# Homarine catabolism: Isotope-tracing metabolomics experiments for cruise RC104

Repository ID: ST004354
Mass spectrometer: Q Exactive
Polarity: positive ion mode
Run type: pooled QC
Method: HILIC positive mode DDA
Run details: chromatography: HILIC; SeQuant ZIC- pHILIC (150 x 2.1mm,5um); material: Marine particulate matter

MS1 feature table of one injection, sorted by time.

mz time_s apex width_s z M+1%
248.961 720 7.5e3 20 - -
244.935 720 7.2e3 17 - -
324.968 720 6.9e3 21 - -
145.986 720 6.8e3 10 - -
182.165 720 6.6e3 20 - -
253.965 721 3.6e4 40 1 27
496.918 721 1.3e4 47 - -
365.093 721 1.3e4 15 - -
154.005 721 8.7e3 128 - -
288.084 721 8.2e3 8 - -
398.936 721 6.9e3 26 - -
141.022 721 6.8e3 53 - -
136.062 722 3.3e4 31 - -
365.106 722 2.6e4 21 - -
319.113 722 2.3e4 16 - -
140.004 722 2.1e4 64 - -
87.056 722 1.3e4 39 - -
196.057 722 9.2e3 16 - -
95.086 722 7.9e3 31 - -
184.057 722 7.7e3 37 - -
97.029 722 7.3e3 14 - -
228.232 722 6.6e3 21 - -
99.988 724 1.2e4 180 - -
273.940 724 9.7e3 53 - -
261.144 724 7.0e3 20 - -
249.958 724 6.8e3 17 - -
88.040 725 4.4e4 17 - -
345.942 725 1.0e4 57 - -
190.071 727 1.5e4 19 - -
361.153 727 1.3e4 26 - -
388.181 727 1.3e4 23 - -
345.916 727 9.2e3 40 - -
468.905 727 8.3e3 39 - -
151.096 727 7.5e3 10 - -
200.042 728 1.4e4 41 - -
68.050 728 1.2e4 189 - -
325.113 728 1.1e4 17 - -
283.954 728 1.0e4 46 - -
236.953 728 7.3e3 44 - -
216.972 728 6.6e3 11 - -
239.964 730 3.1e4 55 - -
140.015 730 2.3e4 195 - -
69.034 730 1.0e4 17 - -
368.958 731 1.0e4 54 - -
179.010 731 8.0e3 34 - -
195.088 731 7.6e3 32 - -
95.546 731 7.0e3 9 - -
199.006 733 5.0e4 185 1 16
168.044 733 4.8e4 196 - -
141.006 733 2.4e4 33 - -
190.956 733 1.6e4 44 - -
156.984 733 1.6e4 17 - -
390.940 733 1.1e4 43 - -
314.966 733 9.0e3 47 - -
75.094 733 6.6e3 17 - -
318.112 734 3.5e4 191 - -
206.934 734 1.4e4 46 - -
106.053 734 1.1e4 50 - -
219.047 734 6.5e3 26 - -
167.068 735 3.1e4 194 - -
115.557 735 1.1e4 77 - -
178.123 735 8.9e3 92 - -
523.206 735 7.6e3 7 - -
134.118 737 1.6e4 81 - -
196.039 737 9.8e3 14 - -
179.028 737 9.3e3 8 - -
89.060 737 7.4e3 10 - -
95.050 738 3.1e4 7 - -
274.069 738 3.1e4 16 - -
168.078 738 1.4e4 19 - -
210.072 738 1.4e4 20 - -
238.052 738 9.3e3 17 - -
169.046 738 7.1e3 13 - -
151.070 740 5.6e4 6 - -
180.062 740 3.8e4 16 - -
254.030 740 1.1e4 19 - -
127.087 740 8.4e3 118 - -
226.050 740 7.2e3 16 - -
168.012 740 7.1e3 10 - -
279.059 741 1.5e4 19 - -
132.066 741 1.3e4 19 - -
175.071 743 6.9e4 17 1 7
153.071 743 5.7e4 17 - -
249.016 743 3.3e4 20 - -
357.026 743 2.0e4 20 - -
192.024 743 1.9e4 17 - -
229.067 743 1.9e4 20 - -
254.080 743 1.4e4 19 - -
118.061 743 1.3e4 12 - -
88.052 743 1.2e4 14 - -
134.063 743 1.2e4 14 - -
103.052 743 1.1e4 7 - -
343.015 743 8.7e3 17 - -
336.052 743 8.4e3 17 - -
233.038 744 6.5e4 20 1 11
136.064 744 6.4e4 17 - -
89.055 744 5.9e4 17 - -
88.058 744 5.5e4 17 - -
135.067 744 5.2e4 16 - -
171.076 744 3.5e4 19 - -
